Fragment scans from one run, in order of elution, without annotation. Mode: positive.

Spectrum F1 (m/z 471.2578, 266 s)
strong (>30%): 181.1313 233.0631 233.0778 261.0632 261.1157 471.2563
medium (5-30%): 181.0801 189.1197 205.0964 263.1192

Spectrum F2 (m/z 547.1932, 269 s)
strong (>30%): 337.1054
medium (5-30%): 233.0776 255.1445 261.0677 261.1050 311.2300 337.0558 338.1082 339.1168 529.3169

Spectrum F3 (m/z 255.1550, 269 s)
strong (>30%): 163.0779
medium (5-30%): 115.0725 119.0905 137.1000 163.0525 164.0602 185.1064 195.1241 196.1093 239.1207

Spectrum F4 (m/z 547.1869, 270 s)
strong (>30%): 337.1013
medium (5-30%): 95.0516 183.0751 193.0905 233.0759 335.1844 338.1058 339.1100 489.2544 545.3340

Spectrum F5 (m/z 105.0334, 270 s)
strong (>30%): 105.0359
medium (5-30%): 105.0044 105.2715 105.3655

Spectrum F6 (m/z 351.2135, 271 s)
strong (>30%): 78.9236 105.0664 191.1005 195.1101 247.0169 349.1354 349.1956
medium (5-30%): 187.0975 187.1164 285.0702

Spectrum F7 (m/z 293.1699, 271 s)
strong (>30%): 133.0948 155.1128 156.0874 213.0717 257.1388 275.1556 275.2035 277.1694 277.1987 291.0534

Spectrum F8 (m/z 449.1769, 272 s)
strong (>30%): 449.1786
medium (5-30%): 121.0557 163.0717 189.1071 227.1314 245.1321 259.1605 349.1602 429.2286 447.2322

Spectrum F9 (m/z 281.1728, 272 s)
strong (>30%): 265.2404 281.1721
medium (5-30%): 97.0477 123.1101 124.0825 149.1216 189.0676 207.0797 241.0392 268.0393

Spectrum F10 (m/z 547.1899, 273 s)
strong (>30%): 337.1064
medium (5-30%): 209.1049 233.0838 261.1105 338.0639 338.1070 355.2098 509.3046
weak (<5%): 125.0965 319.1287

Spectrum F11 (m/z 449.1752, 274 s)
strong (>30%): 241.1362 429.2494 449.1812
medium (5-30%): 144.1082 189.1089 227.1328 249.1342 447.1870 447.2185 447.2418

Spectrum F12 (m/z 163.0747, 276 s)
strong (>30%): 105.0326 163.0782
medium (5-30%): 106.0208 121.0314 139.9754

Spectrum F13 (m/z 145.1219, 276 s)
strong (>30%): 89.0578 145.1249
medium (5-30%): 85.0678 98.0961 127.1110

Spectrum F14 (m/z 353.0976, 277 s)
strong (>30%): 353.0954
medium (5-30%): 105.0344 143.0717 181.1118 183.1098 203.1519 295.2384 324.2374 351.1729 351.2117

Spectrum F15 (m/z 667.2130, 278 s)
strong (>30%): 337.1033 353.1013
medium (5-30%): 157.1035 159.1238 233.0797 311.1446 335.1754 354.1019 397.2138 617.3581

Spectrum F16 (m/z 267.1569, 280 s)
strong (>30%): 95.0554 107.0878 111.0827 146.1024 175.1449 233.1922 248.1585 251.1650 251.1829 254.0843

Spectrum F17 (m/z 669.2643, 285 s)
strong (>30%): 609.2425 669.2652
medium (5-30%): 154.0804 169.1022 258.0678 337.0503 337.1097 429.1740 549.2267 667.2989

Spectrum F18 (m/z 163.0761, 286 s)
strong (>30%): 105.0342 106.0340

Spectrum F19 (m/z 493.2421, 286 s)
strong (>30%): 493.2410
medium (5-30%): 151.1150 182.9953 183.0978 218.1721 236.1397 278.1845 333.2113 474.3104 475.2692

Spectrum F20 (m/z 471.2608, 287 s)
strong (>30%): 225.1413 245.1431 261.1097
medium (5-30%): 151.0809 228.1308 233.0783 283.1581 451.2292 453.2411 454.2532

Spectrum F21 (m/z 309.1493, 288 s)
strong (>30%): 309.1501
medium (5-30%): 133.0637 149.0594 161.0637 162.0688 191.1441 201.0835 229.0879 235.0769 255.1077

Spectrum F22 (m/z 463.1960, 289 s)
strong (>30%): 463.1915
medium (5-30%): 178.1228 205.0701 227.1327 233.0752 347.1158 347.2216 441.1685 443.2569 461.2498

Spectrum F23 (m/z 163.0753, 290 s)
strong (>30%): 163.0750
medium (5-30%): 105.0307

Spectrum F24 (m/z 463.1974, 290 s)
strong (>30%): 95.0589 105.0304 151.1159 157.0245 182.0983 219.0570 219.1237 341.1702 461.1978 461.2790

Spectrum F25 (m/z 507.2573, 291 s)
strong (>30%): 261.1083
medium (5-30%): 247.1365 262.1117 269.1208 391.1719
weak (<5%): 123.0857 240.1321 261.0319 411.0607 487.2480

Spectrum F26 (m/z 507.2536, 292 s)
strong (>30%): 233.0716 261.0769 261.1046 262.1047 505.2754
medium (5-30%): 263.0789 263.1120 291.1133 489.2647 505.3200

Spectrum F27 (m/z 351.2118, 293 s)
strong (>30%): 335.1906 351.2086
medium (5-30%): 115.0374 135.0725 151.0885 163.0719 192.1122 235.1295 255.1698 349.1552

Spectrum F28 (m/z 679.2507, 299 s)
strong (>30%): 337.1029 365.1358
medium (5-30%): 338.1069 365.1912 366.1293
weak (<5%): 95.0915 165.0808 227.1300 366.0856 369.2180

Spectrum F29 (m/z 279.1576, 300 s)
strong (>30%): 279.1590
medium (5-30%): 83.0817 95.0858 115.0730 142.1391 165.0903 217.1232 243.2194 277.1898 277.2243

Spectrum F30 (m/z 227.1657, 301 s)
strong (>30%): 149.0555
medium (5-30%): 97.0639 125.0942 127.1143 139.0726 150.1144 173.1350 210.1840 211.0529 211.0955

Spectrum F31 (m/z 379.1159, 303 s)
strong (>30%): 105.0331 162.0801 164.0821 193.0907 195.1195 232.0969 275.0485 324.8748 377.1306 377.1992

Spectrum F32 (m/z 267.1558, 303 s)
strong (>30%): 109.0945 165.0831 228.0929 230.0407 249.1489 250.1566 251.1712 255.0524
medium (5-30%): 207.1174 227.9006

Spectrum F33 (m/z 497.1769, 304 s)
strong (>30%): 497.1707
medium (5-30%): 125.0595 135.1181 147.1181 183.1059 219.1291 227.1271 261.1068 263.1800 463.2733

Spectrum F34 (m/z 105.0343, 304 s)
strong (>30%): 105.0351
medium (5-30%): 105.0115
weak (<5%): 105.3460 105.4132

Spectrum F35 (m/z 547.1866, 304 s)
strong (>30%): 337.1042
medium (5-30%): 153.0960 189.1145 233.0751 338.1099 369.2148 513.3163
weak (<5%): 128.1165 387.2391 470.1961

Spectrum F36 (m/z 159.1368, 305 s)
strong (>30%): 159.1341
medium (5-30%): 89.0459 89.0596 97.0962 100.1019 101.0577 103.0841 141.0975 149.9992

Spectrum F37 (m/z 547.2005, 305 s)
strong (>30%): 337.1024
medium (5-30%): 191.1040 209.0679 233.0762 320.1353 338.0791 338.1201 429.1990 450.3038 545.3464

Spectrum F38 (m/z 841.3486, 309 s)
strong (>30%): 841.3445
medium (5-30%): 105.0312 131.0837 220.1197 279.1725 475.2039 601.2468 661.2567 721.2861 781.3370

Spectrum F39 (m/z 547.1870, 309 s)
strong (>30%): 337.1031
medium (5-30%): 227.0997 233.0696 249.1526 335.2119 338.1074 341.1961 492.3486 529.2548 545.2849

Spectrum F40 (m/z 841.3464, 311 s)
strong (>30%): 721.2781 841.3394
medium (5-30%): 169.1088 221.1342 279.1677 365.1212 529.3040 781.3088 781.3512 782.3395

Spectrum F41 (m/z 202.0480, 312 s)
strong (>30%): 202.0456
medium (5-30%): 133.0972 143.1079 183.1078

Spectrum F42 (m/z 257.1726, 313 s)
strong (>30%): 123.0803 163.0775
medium (5-30%): 81.0578 95.0874 97.1053 99.0448 113.0617 164.0889 187.0924 239.1256

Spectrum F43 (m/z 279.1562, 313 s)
strong (>30%): 81.0583 96.0883 137.1274 151.1241 163.1577 196.1420 219.0038 219.2034 229.1537 233.1330

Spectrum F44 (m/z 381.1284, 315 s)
strong (>30%): 381.1238
medium (5-30%): 119.0078 149.1043 165.0800 173.1282 177.0000 183.1416 210.1184 313.2093 333.2192

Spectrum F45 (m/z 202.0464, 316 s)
strong (>30%): 202.0500
medium (5-30%): 101.8898 113.0681 141.0950 156.1666 159.1196 177.9437 182.0399 200.2481

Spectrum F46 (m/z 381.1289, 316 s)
strong (>30%): 121.0268 195.0047 276.1336 321.1064 327.1916 345.1593 347.1951 360.1326 361.2389 371.0784

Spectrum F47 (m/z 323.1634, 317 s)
strong (>30%): 323.1644
medium (5-30%): 176.0811 203.1087 321.2016
weak (<5%): 107.0421 133.0663 177.0870 215.1010 230.1205 243.0995

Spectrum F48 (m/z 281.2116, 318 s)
strong (>30%): 262.2343 281.2153
medium (5-30%): 122.1025 149.1158 153.0930 154.1325 167.1047 177.1289 277.0813 279.2215

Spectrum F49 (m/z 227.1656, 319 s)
strong (>30%): 109.1013 149.0580 209.1558 211.0931
medium (5-30%): 105.0338 109.0327 167.1433 181.1267 211.1692 227.1667

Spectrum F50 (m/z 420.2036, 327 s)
strong (>30%): 149.0602 187.0247 215.0165 271.0798
medium (5-30%): 105.0340 141.0169 159.0306 169.0116 180.9800 299.1467

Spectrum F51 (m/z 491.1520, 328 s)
strong (>30%): 105.0321 149.0605 267.0513 334.0931 475.1080
medium (5-30%): 160.9906 285.0500 389.0854 475.0739 476.1168

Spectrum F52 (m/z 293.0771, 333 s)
strong (>30%): 293.0775
medium (5-30%): 85.1046 113.0609 119.0771 146.9688 149.0611 149.1368 177.1344 257.7914 291.1860

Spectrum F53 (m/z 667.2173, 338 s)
strong (>30%): 337.1089 665.3329
medium (5-30%): 149.0544 227.1320 233.0787 275.1158 338.1058 353.0859 353.1391 511.1619

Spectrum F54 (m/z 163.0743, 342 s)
strong (>30%): 105.0354 163.0745

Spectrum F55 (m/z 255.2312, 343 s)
strong (>30%): 149.1318 237.2181
medium (5-30%): 95.0730 121.1034 129.0934 163.0741 163.1525 167.1298 219.1774 239.1306

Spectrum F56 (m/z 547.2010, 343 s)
strong (>30%): 337.0994
medium (5-30%): 154.0968 233.0801 263.0851 319.1909 336.9628 337.0306 338.0692 338.1079 545.3505

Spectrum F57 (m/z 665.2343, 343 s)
strong (>30%): 337.1013 351.1181
medium (5-30%): 338.1079 352.1193
weak (<5%): 339.1052 353.1224

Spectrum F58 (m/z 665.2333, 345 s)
strong (>30%): 337.1042 351.1195 352.1230
medium (5-30%): 338.1024
weak (<5%): 336.9939 339.1119 353.1130

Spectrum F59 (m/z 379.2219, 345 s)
strong (>30%): 175.0175
medium (5-30%): 213.0325 249.0836 250.1490 281.0663 305.1529 323.1323 323.1696 355.1915 377.2289

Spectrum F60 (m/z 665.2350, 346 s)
strong (>30%): 337.1013 351.1192
medium (5-30%): 338.1050 352.1209 353.1219
weak (<5%): 353.0802

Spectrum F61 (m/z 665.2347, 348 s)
strong (>30%): 337.0948 351.1155
medium (5-30%): 153.0995 293.2114 349.2290 352.1147 352.2489 353.0739 663.3420 663.4014

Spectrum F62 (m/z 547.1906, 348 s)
strong (>30%): 337.1034
medium (5-30%): 181.0859 231.1384 233.0810 338.1078
weak (<5%): 98.1085 133.0735 234.0783 406.1967 527.3466

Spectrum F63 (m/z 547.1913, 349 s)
strong (>30%): 337.1073 338.1121
medium (5-30%): 127.1074 158.0641 233.0864 249.1937 289.1254 348.1674 513.3163 545.2762

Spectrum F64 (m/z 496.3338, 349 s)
strong (>30%): 104.1070 184.0707 496.3324
medium (5-30%): 105.1167 149.0651 159.1181 197.0727 261.0931 443.3571 478.3312

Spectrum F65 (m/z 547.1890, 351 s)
strong (>30%): 261.1122 337.0991
medium (5-30%): 99.0796 233.0728 262.0933 262.1188 338.1073 513.2853 529.2582 545.3400

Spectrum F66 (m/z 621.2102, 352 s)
strong (>30%): 337.1026
medium (5-30%): 338.0643 338.1127
weak (<5%): 195.0996 209.0892 337.2471 403.2533 409.2314 461.2852 481.2758

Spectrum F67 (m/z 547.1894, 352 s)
strong (>30%): 337.1073
medium (5-30%): 158.0759 233.0746 261.1086 279.1731 336.9888 338.1009
weak (<5%): 177.1158 187.1096 226.0597

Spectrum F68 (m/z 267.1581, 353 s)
strong (>30%): 267.1552
medium (5-30%): 97.0949 98.9806 145.1004 156.9624 156.9855 189.1328 197.1541 205.1733 223.2051

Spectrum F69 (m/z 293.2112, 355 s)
strong (>30%): 293.2073
medium (5-30%): 95.0537 149.1105 164.0331 182.0367 187.1472 234.0858 238.1105 263.2072 275.2028

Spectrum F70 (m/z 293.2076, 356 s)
strong (>30%): 291.1591 293.2060
medium (5-30%): 167.0965 193.0970 202.1200 225.0816 229.0774 247.2090 275.1804 291.2303

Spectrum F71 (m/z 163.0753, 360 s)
strong (>30%): 105.0337 163.0760

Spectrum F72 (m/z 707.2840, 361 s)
strong (>30%): 365.1358 366.1296
medium (5-30%): 163.0649 203.0988 325.0029 339.1340 351.1747 353.0798 367.1334 405.2704

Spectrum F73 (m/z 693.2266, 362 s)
strong (>30%): 337.1025
medium (5-30%): 163.0776 173.1340 237.0837 338.0854 338.1090 371.1637 379.1075 690.3956
weak (<5%): 227.1227

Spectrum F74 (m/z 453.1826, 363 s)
strong (>30%): 453.1778
medium (5-30%): 166.0861 179.0043 215.1727 291.1667 347.2224 402.1277 415.3413 437.3304 451.3045

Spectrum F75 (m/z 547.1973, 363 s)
strong (>30%): 149.0599 163.0766 193.0852 337.1035
medium (5-30%): 233.0823 293.0952 338.1032 341.0998 351.1419 545.3228

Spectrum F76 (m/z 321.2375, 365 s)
strong (>30%): 153.1279 225.1885 247.0835 263.2216 269.1671 277.1833 279.2096 281.2469 303.2164 319.1796

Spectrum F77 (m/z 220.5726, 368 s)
strong (>30%): 105.0346 163.0744
medium (5-30%): 163.0547 164.0518 164.0784 182.9659 196.9987 197.9948 215.0216

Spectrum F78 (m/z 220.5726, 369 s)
strong (>30%): 105.0352 163.0636 209.0679 215.0180
medium (5-30%): 105.9948 122.1056 164.0874 177.1629 192.1003 196.9548

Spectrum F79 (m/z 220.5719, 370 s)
strong (>30%): 105.0352 163.0752
medium (5-30%): 105.0131 141.0036 163.0168 164.0644 164.0793 200.9991 203.1167 215.0234

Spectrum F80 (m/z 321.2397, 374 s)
strong (>30%): 321.2360
medium (5-30%): 105.0739 127.1070 137.1216 215.0105 219.1881 236.1125 263.2352 304.2188 319.2299

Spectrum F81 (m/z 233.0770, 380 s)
strong (>30%): 233.0774
medium (5-30%): 162.9934

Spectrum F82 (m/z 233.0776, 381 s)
strong (>30%): 233.0745
medium (5-30%): 209.0628

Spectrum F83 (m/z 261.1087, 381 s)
strong (>30%): 261.1089
medium (5-30%): 225.1451
weak (<5%): 121.0655 164.1059 181.1591 201.1634 227.1654 245.2268

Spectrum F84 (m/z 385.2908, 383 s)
strong (>30%): 385.2962
medium (5-30%): 161.1365 163.0704 167.1070 188.0357 211.1108 221.1506 240.0990 275.1910 367.2997

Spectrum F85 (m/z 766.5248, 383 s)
strong (>30%): 133.0858 766.5239
medium (5-30%): 177.0637 177.1127 221.1390 247.2070 291.2350 341.1922 409.2209 451.2674

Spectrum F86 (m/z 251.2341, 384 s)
strong (>30%): 251.2339
medium (5-30%): 121.1000 169.1524 193.1712 235.1704
weak (<5%): 109.0975 197.0219 203.1696 215.0153 233.2124

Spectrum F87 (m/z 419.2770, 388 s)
strong (>30%): 419.2749
medium (5-30%): 163.0726 197.0097
weak (<5%): 174.0311 178.9984 233.0289 271.0819 293.1237 399.3554 401.2162

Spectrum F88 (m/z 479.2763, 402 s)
strong (>30%): 219.0033 349.1383 465.3788 479.2711
medium (5-30%): 193.0615 220.0061 275.0689 293.0717 405.2021 423.2103

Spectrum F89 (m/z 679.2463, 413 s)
strong (>30%): 337.1055 365.1354
medium (5-30%): 338.1068 365.0527 366.1424 677.3925 677.4816
weak (<5%): 344.0912 366.0883 367.1078

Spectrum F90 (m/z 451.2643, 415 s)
strong (>30%): 451.2655
medium (5-30%): 435.3634
weak (<5%): 107.0719 119.0837 133.0864 188.1512 239.1355 321.1343 423.2927 436.3538

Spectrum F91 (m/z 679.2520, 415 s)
strong (>30%): 337.0977 365.1313 677.4812
medium (5-30%): 338.1107 366.1371 677.3931
weak (<5%): 333.2989 337.0370 338.0843 339.1185

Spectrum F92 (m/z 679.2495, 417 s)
strong (>30%): 337.1029 365.1331 366.1370 677.4766
medium (5-30%): 338.1055 365.0405 367.1392
weak (<5%): 243.1062 339.1158 355.2731

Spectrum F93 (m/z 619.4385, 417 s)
strong (>30%): 619.4383
medium (5-30%): 337.0873 617.3546
weak (<5%): 167.9240 217.0641 245.9416 306.3112 315.1184 355.2531 616.4877

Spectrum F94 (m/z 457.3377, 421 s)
strong (>30%): 135.0394 177.1626 179.1624 207.1388 207.1712 233.0661 411.3358 423.3532 455.3117 455.3598

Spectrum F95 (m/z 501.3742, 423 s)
strong (>30%): 501.3672
medium (5-30%): 115.0732 163.1121 177.0742 207.1102 247.2087 285.1796 327.2788 383.2059 499.3571

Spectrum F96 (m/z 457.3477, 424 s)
strong (>30%): 457.3512
medium (5-30%): 95.0529 95.0879 111.0807 153.1640 177.1342 233.1531 325.1650 437.3389 439.3166

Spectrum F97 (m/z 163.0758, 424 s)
strong (>30%): 105.0354 163.0785

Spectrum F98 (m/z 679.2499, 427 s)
strong (>30%): 337.1020 365.1360
medium (5-30%): 338.1058 366.1362 367.1456 677.4453
weak (<5%): 339.1141 365.0176 676.4587 677.2135

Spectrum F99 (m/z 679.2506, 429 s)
strong (>30%): 337.1042 365.1336
medium (5-30%): 338.1090 366.1349 677.4708
weak (<5%): 233.2184 337.0227 367.1425 677.2034 677.4222

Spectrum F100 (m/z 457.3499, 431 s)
strong (>30%): 189.1658 233.1640 233.1928 239.1301 245.1484 285.0829 395.3388 421.3362 421.4101 439.2993

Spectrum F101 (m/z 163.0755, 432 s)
strong (>30%): 105.0336 163.0733

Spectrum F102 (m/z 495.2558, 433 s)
strong (>30%): 495.2573
medium (5-30%): 217.1953 383.1255 395.3414 439.1885 440.2049 459.3642 479.3488 479.3965 493.3273

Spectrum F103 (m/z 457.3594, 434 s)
strong (>30%): 113.0650 133.0970 197.0155 271.1600 325.1328 327.1471 327.2690 423.3511 441.3743 455.3470

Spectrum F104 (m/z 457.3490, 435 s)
strong (>30%): 457.3450
medium (5-30%): 161.0845 175.1470 197.0089 205.1667 271.0815 327.1415 395.3305 439.3303 455.2881

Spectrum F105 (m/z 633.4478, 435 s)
strong (>30%): 633.4494
medium (5-30%): 337.0988 631.4230
weak (<5%): 163.1171 231.1396 242.2193 249.1373 274.0723 337.0124 615.4500

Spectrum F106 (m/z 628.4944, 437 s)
strong (>30%): 99.1192 139.1012 149.0688 169.1121 205.0987 325.1794 411.3557 628.5010
medium (5-30%): 209.1166 411.3225

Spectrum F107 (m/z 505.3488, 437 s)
strong (>30%): 183.1359 267.1703 505.3499
medium (5-30%): 101.0567 183.0862 199.0087 220.0726 273.0868 413.0812 476.3673

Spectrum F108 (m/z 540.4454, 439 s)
strong (>30%): 179.1100 327.1835 328.2034 387.2886 523.4197 524.3989
medium (5-30%): 89.0579 103.0566 523.3143 538.4262

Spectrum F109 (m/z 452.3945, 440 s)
strong (>30%): 435.3685 436.3619
medium (5-30%): 133.0885 239.1508 277.2162 285.2797 325.1856 435.2979 437.3838 452.3908

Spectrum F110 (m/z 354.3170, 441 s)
strong (>30%): 95.0840 102.0652 127.0961 222.0475 249.2709 311.0701 354.3152
medium (5-30%): 224.7929 331.2967 349.3030

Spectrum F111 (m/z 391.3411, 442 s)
strong (>30%): 89.0619 127.1454 133.0862 177.1207 195.1200 196.1234 197.2266 280.1633 285.2421 389.2560

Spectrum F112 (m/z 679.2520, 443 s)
strong (>30%): 337.1050 365.1335
medium (5-30%): 338.1048 366.1384 677.2335 677.4433
weak (<5%): 337.0471 339.1099 366.0656 367.1058

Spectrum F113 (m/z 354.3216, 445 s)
strong (>30%): 85.1030 97.1044 131.0720 222.0585 253.2384 318.2773 331.3106 336.3197 354.3195
medium (5-30%): 347.2115

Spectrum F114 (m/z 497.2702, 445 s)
strong (>30%): 495.2576 497.2745
medium (5-30%): 183.1807 227.1138 277.2021 277.2307 295.2279 337.1798 441.1971 495.3186

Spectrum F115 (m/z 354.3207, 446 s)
strong (>30%): 210.0558 238.1122 331.2970 332.3028 335.2806 338.3000 354.3186
medium (5-30%): 331.2660 336.3027 340.2454

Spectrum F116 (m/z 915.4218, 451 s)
strong (>30%): 601.3007 602.3107
medium (5-30%): 177.1132 309.2737 315.0645 389.2001 445.2101 601.1857 603.3018 603.3380

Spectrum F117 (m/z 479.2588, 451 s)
strong (>30%): 479.2574
medium (5-30%): 103.0361 109.0966 171.0783 190.1621 267.1452 275.0506 317.2980 423.1818 423.2080

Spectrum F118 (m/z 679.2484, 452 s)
strong (>30%): 337.1042 365.1323 366.1408
medium (5-30%): 337.0600 338.1035 676.4587
weak (<5%): 338.0650 367.1445 675.4662 677.4767

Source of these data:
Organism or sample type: Homo sapiens
Acquired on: maXis
This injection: method: reverse phase C18, positive ESI, maXis II; material: skin swab; clinical group: deceased; treatment: decomposition of donor body outdoors; extract: 80% methanol
Project: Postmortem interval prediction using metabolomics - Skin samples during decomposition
